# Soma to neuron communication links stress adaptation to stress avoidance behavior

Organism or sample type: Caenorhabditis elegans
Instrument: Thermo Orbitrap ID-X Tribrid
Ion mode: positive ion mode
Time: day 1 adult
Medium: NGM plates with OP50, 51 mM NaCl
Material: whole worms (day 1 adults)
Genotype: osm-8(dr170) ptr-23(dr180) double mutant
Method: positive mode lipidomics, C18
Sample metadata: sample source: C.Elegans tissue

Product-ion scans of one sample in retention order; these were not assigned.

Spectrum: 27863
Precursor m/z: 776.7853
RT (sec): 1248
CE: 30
89.060, 100.0
184.074, 98.9
594.027, 82.7
653.131, 73.4
402.848, 69.9
574.634, 68.3
END

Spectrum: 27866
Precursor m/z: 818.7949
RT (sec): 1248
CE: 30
533.461, 100.0
575.500, 97.0
102.128, 94.2
589.515, 67.9
123.117, 59.6
561.484, 54.4
711.483, 47.4
277.887, 43.2
612.930, 43.2
541.048, 41.7
388.729, 40.7
END

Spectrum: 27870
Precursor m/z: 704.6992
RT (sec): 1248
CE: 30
83.085, 100.0
89.060, 99.9
95.085, 95.0
97.101, 90.1
137.132, 75.5
123.116, 63.7
109.101, 63.5
133.085, 61.4
477.715, 58.0
649.274, 54.1
314.666, 54.0
401.076, 52.0
298.844, 49.2
END

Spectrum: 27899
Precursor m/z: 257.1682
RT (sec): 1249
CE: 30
257.167, 100.0
80.998, 12.3
220.271, 12.1
126.973, 10.8
160.828, 10.6
88.112, 10.6
79.014, 10.4
END

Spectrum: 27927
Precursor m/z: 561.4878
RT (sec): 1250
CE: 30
561.491, 100.0
95.085, 44.5
81.070, 37.5
88.112, 36.4
97.101, 34.0
135.117, 32.6
69.070, 30.3
83.085, 24.4
121.101, 23.9
109.101, 18.1
102.128, 17.9
123.117, 16.2
111.117, 15.1
544.914, 13.2
79.054, 13.1
303.340, 12.9
67.054, 12.5
137.131, 11.2
END

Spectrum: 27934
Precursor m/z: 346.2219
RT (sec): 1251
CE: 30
88.112, 100.0
102.127, 89.6
202.698, 58.1
67.246, 51.7
58.978, 49.2
END

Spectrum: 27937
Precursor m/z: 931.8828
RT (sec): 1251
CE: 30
102.128, 100.0
103.131, 9.8
END

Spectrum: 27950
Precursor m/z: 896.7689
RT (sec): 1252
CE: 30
577.523, 100.0
95.085, 93.3
111.044, 80.9
121.102, 70.8
287.235, 66.3
611.509, 65.7
133.101, 60.1
623.514, 53.2
896.775, 52.8
END

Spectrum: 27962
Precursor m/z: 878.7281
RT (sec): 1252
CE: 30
878.732, 100.0
309.612, 11.1
494.891, 10.8
322.062, 9.4
END

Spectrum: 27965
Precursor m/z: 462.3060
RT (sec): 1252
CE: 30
88.112, 100.0
102.128, 62.3
371.621, 15.4
61.267, 14.8
135.994, 13.9
53.772, 13.3
67.449, 12.2
END

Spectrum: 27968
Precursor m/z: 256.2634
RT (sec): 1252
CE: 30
256.263, 100.0
90.091, 13.9
73.972, 12.4
END

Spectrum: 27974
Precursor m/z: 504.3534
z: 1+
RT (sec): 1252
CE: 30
88.112, 100.0
102.128, 54.8
58.965, 28.9
433.316, 27.8
310.090, 26.6
105.977, 26.4
END

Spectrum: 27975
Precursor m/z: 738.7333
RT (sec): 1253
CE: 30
160.705, 100.0
247.052, 96.7
150.109, 87.5
116.202, 84.7
END

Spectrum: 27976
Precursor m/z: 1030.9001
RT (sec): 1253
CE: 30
587.506, 100.0
743.460, 76.9
895.662, 72.9
208.267, 68.3
195.974, 68.2
END

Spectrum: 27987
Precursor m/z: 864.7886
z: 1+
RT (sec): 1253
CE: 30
578.514, 100.0
592.529, 94.6
563.494, 91.4
577.507, 90.4
109.101, 86.1
564.501, 83.8
95.085, 79.2
591.527, 72.7
97.101, 69.9
135.117, 59.7
593.530, 56.6
576.499, 55.2
121.101, 55.2
579.508, 49.6
565.506, 43.7
123.117, 38.8
265.252, 30.7
562.497, 30.2
END

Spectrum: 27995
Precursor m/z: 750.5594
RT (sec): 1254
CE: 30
88.112, 100.0
146.739, 4.1
239.624, 3.9
118.139, 3.9
130.702, 3.8
102.567, 3.7
139.565, 3.6
END

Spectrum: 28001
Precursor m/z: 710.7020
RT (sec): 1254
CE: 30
145.330, 100.0
207.673, 88.2
218.485, 84.9
219.340, 84.4
178.070, 83.0
END

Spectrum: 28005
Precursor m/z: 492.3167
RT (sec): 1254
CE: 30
102.128, 100.0
88.112, 6.7
60.081, 2.6
END

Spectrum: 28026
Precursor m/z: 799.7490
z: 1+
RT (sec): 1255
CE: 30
184.074, 100.0
95.086, 44.7
97.101, 34.4
539.492, 29.4
538.492, 28.6
568.482, 25.8
END

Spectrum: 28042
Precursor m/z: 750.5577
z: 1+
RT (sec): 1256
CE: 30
88.112, 100.0
89.116, 8.8
461.249, 8.0
118.370, 7.1
END

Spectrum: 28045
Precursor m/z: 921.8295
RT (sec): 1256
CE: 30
102.128, 100.0
103.131, 14.8
191.786, 8.7
164.142, 7.6
END

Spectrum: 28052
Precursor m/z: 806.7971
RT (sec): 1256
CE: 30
88.112, 100.0
664.536, 3.1
528.618, 3.0
END

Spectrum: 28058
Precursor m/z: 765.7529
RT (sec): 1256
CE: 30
102.127, 100.0
103.131, 22.1
88.112, 7.9
687.473, 7.5
END

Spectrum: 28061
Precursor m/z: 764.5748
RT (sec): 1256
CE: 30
102.128, 100.0
88.112, 3.7
338.888, 2.7
330.697, 2.6
119.028, 2.6
END

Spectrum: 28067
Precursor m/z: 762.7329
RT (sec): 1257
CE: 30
404.759, 100.0
243.738, 91.3
89.474, 86.1
110.963, 78.7
END

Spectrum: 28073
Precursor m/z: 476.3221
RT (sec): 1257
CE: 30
88.112, 100.0
102.128, 64.1
449.651, 35.5
242.818, 32.6
END

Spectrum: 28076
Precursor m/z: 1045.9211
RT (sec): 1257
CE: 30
793.227, 100.0
552.307, 86.3
416.092, 85.0
985.962, 77.1
910.239, 71.0
458.477, 66.7
END

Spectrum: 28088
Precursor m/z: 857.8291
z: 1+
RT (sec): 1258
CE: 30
95.085, 100.0
109.101, 81.2
123.117, 64.3
587.508, 46.4
545.487, 43.5
589.518, 42.7
577.525, 42.3
97.101, 36.7
575.507, 36.4
527.479, 30.0
601.519, 30.0
111.081, 27.1
541.485, 25.4
531.476, 25.4
END

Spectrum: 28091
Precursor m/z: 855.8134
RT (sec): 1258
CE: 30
250.253, 100.0
522.183, 43.1
301.907, 39.3
843.132, 36.9
END

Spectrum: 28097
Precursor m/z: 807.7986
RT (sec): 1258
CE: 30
88.112, 100.0
535.473, 86.5
563.506, 85.6
523.472, 76.2
95.085, 35.3
266.814, 27.6
END

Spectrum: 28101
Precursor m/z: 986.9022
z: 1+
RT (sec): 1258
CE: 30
103.131, 100.0
372.687, 90.8
957.499, 75.4
567.366, 69.2
END

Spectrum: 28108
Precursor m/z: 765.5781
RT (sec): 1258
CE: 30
102.128, 100.0
103.131, 12.3
219.845, 8.0
324.841, 7.4
285.713, 7.3
165.800, 7.3
546.434, 6.8
202.163, 6.8
END

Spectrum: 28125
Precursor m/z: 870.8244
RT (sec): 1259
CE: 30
295.123, 100.0
149.349, 89.4
237.912, 81.4
276.382, 80.8
101.184, 79.4
END

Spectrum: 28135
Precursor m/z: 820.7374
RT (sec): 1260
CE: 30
535.477, 100.0
102.128, 93.5
88.112, 91.5
95.086, 89.8
123.117, 79.6
184.073, 68.9
700.185, 61.5
126.835, 53.5
END

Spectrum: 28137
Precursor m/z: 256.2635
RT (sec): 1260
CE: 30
256.263, 100.0
87.197, 14.5
146.278, 13.1
62.346, 12.6
63.307, 12.4
104.406, 11.9
74.788, 11.7
194.009, 11.3
56.766, 10.7
69.872, 9.8
END

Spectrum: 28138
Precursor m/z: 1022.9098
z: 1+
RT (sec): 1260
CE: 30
248.361, 100.0
352.946, 70.0
188.281, 69.0
182.439, 67.7
141.413, 66.9
478.958, 60.4
202.782, 59.7
END

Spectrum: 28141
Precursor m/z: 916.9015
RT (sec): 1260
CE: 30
102.128, 100.0
619.554, 74.4
616.546, 62.6
603.529, 60.1
617.543, 56.0
109.102, 49.5
364.136, 41.1
136.843, 38.1
END

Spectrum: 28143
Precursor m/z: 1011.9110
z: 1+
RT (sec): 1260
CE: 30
984.231, 100.0
204.694, 88.2
548.080, 87.8
231.550, 82.4
END

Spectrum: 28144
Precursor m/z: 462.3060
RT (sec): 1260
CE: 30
88.112, 100.0
102.127, 46.9
281.194, 27.8
447.049, 27.7
END

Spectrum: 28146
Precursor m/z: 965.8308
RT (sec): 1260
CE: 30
642.553, 100.0
132.899, 61.2
134.924, 58.5
135.117, 55.8
212.026, 53.7
END

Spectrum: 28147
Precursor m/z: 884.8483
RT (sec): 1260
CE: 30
95.085, 100.0
107.085, 74.3
604.538, 73.2
123.117, 73.1
135.820, 73.1
249.006, 70.0
411.853, 69.1
465.881, 67.5
107.042, 64.1
268.313, 64.0
97.101, 63.6
END

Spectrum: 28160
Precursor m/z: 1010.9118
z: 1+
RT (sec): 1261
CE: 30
914.747, 100.0
900.531, 99.0
466.345, 89.3
109.139, 83.2
273.118, 80.2
587.719, 79.1
END

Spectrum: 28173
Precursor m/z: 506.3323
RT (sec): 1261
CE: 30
88.112, 100.0
81.623, 35.1
100.595, 29.9
101.770, 28.5
74.845, 28.2
168.412, 27.5
END

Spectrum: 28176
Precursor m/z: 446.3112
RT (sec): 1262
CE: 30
88.112, 100.0
102.127, 53.7
293.651, 22.8
317.037, 22.5
151.792, 21.2
165.623, 21.2
107.530, 21.0
113.250, 21.0
75.500, 19.9
55.232, 18.2
END

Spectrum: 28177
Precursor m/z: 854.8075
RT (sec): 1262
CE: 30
587.969, 100.0
346.183, 91.3
143.637, 74.0
END

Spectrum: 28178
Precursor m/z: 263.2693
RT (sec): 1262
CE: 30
132.138, 100.0
146.155, 15.4
92.340, 13.3
189.033, 13.3
END

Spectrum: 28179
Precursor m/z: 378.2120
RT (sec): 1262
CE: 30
88.112, 100.0
178.848, 91.8
374.345, 80.6
81.011, 71.7
END

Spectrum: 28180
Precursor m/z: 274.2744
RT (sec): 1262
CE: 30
274.273, 100.0
52.733, 19.4
214.817, 17.7
69.693, 17.6
208.287, 16.9
109.364, 16.5
55.300, 15.4
54.886, 14.5
74.261, 14.3
END

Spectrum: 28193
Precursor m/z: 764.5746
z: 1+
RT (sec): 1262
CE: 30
102.128, 100.0
256.554, 3.4
209.455, 3.2
212.534, 3.1
300.313, 3.0
END

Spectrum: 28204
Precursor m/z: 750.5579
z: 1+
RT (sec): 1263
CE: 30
88.112, 100.0
134.161, 7.7
145.030, 7.6
650.607, 7.2
END

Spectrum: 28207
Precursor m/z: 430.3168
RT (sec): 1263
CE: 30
88.112, 100.0
92.236, 44.7
113.633, 44.5
56.098, 44.0
159.480, 43.3
174.280, 41.7
79.442, 35.8
END

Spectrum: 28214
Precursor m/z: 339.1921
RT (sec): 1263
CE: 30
102.128, 100.0
88.112, 28.6
91.288, 25.8
225.867, 23.2
END

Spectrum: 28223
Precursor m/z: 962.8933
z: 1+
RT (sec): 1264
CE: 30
102.128, 100.0
103.131, 25.2
345.928, 22.0
127.050, 18.4
END

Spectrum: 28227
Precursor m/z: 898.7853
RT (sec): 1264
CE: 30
898.794, 100.0
345.281, 43.2
95.085, 41.5
121.101, 38.5
141.831, 36.7
END

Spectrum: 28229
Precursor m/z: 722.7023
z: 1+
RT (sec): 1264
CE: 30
434.462, 100.0
254.577, 95.5
296.222, 93.7
224.587, 90.5
124.276, 88.4
263.481, 88.0
114.387, 84.3
185.587, 83.9
113.967, 82.3
END

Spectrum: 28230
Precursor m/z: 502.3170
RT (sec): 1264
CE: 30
88.112, 100.0
102.128, 31.0
111.965, 14.0
63.751, 13.7
236.666, 13.4
70.183, 12.8
227.505, 12.8
139.774, 12.6
END

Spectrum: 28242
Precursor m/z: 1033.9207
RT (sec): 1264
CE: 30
122.087, 100.0
939.937, 99.2
195.244, 98.2
707.226, 98.1
289.282, 97.9
431.661, 92.9
END

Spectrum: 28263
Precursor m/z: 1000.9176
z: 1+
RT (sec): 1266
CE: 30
528.157, 100.0
152.087, 96.6
146.020, 95.6
524.861, 94.8
407.199, 90.0
END

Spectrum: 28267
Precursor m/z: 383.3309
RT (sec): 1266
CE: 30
383.330, 100.0
199.283, 27.1
80.857, 25.3
103.717, 24.6
95.710, 24.0
60.101, 23.8
END

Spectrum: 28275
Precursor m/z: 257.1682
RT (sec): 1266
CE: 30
257.168, 100.0
175.090, 18.8
57.972, 18.2
162.799, 16.0
146.948, 16.0
END

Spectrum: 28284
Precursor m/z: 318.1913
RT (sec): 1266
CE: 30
172.004, 100.0
119.042, 99.0
138.033, 92.4
248.918, 85.5
END

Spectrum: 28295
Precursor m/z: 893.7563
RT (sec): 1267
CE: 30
893.756, 100.0
611.504, 10.0
625.513, 7.4
589.520, 7.0
592.531, 4.9
141.834, 3.6
END

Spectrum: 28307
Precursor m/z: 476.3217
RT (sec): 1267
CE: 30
88.112, 100.0
102.128, 68.1
288.777, 32.9
97.071, 28.0
END

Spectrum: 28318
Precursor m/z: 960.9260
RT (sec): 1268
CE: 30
102.128, 100.0
END

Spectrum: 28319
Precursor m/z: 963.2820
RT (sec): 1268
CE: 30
102.127, 100.0
103.131, 23.2
END

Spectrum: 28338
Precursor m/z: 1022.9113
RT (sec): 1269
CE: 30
440.135, 100.0
107.420, 74.2
END

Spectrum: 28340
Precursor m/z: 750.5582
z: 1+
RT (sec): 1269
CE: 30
88.112, 100.0
168.277, 4.5
END

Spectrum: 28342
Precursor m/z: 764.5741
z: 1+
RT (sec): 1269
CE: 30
102.127, 100.0
476.444, 3.2
285.112, 3.2
412.821, 3.1
137.930, 3.0
309.286, 2.8
END

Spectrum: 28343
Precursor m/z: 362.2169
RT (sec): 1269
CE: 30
88.112, 100.0
305.362, 78.8
54.083, 78.5
331.831, 66.4
END

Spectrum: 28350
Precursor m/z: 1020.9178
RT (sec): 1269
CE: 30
279.784, 100.0
539.637, 92.9
146.240, 79.4
114.180, 78.4
END

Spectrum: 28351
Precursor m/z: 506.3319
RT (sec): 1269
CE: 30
88.112, 100.0
96.899, 28.6
102.128, 28.4
112.842, 23.7
END

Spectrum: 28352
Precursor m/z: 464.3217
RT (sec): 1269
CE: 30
74.096, 100.0
88.112, 61.1
102.127, 40.3
62.041, 16.6
END

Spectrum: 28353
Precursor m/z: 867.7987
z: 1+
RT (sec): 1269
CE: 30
579.527, 100.0
577.528, 88.6
599.506, 83.1
580.522, 72.0
97.101, 52.4
601.543, 50.5
417.104, 50.0
123.116, 49.6
404.912, 48.7
END

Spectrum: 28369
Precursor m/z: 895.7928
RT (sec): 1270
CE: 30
325.273, 100.0
610.496, 99.4
605.543, 48.2
595.547, 39.3
613.510, 34.7
121.102, 32.5
END
